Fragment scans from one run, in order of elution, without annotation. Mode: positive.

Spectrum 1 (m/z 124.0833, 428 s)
MAJOR: 124.087. MODERATE: 123.092. MINOR: 124.059 123.041 124.040 123.967.

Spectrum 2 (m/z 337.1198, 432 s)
MAJOR: 314.051 335.179 80.948 154.942 184.069 240.831 291.277 297.812 237.126 335.153.

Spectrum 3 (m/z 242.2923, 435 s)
MAJOR: 85.101 187.077 126.021. MODERATE: 116.975.

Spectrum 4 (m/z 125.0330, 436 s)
MAJOR: 102.971 115.964.

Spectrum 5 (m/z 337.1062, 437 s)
MAJOR: 318.285 183.172 316.268 330.379 293.123 247.205 277.148 200.954 303.316 107.957 198.990.

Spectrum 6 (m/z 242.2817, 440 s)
MAJOR: 195.836 215.017 223.153 160.095 82.940 123.098 132.964 226.189 84.087 240.125 175.106 226.087.

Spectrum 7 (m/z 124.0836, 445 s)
MAJOR: 124.086. MINOR: 83.061.

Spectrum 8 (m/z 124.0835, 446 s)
MAJOR: 124.086. MINOR: 84.929.

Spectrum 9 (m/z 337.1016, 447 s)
MAJOR: 337.105. MODERATE: 80.948. MINOR: 130.063 211.098 332.219 235.199 331.212 303.312 135.002 335.170 167.144 335.134 295.112 82.944 128.956.

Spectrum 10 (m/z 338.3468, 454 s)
MAJOR: 127.931 231.119 122.105 233.067 88.892 175.055 245.145 85.102 222.971 149.062 212.108 312.954 123.112 151.150 264.266.

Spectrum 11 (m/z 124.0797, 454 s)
MAJOR: 83.059.

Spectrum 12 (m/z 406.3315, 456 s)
MAJOR: 406.329. MODERATE: 360.314 184.069 221.182 125.028 184.892 224.886 242.840 313.202.

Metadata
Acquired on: impact
Study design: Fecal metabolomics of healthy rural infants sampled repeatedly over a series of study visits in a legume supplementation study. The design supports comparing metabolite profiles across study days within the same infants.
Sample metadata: method: C18 reverse phase, ESI positive, Maxis Impact HD; run type: blank
Study: Malawi Legume Study
MassIVE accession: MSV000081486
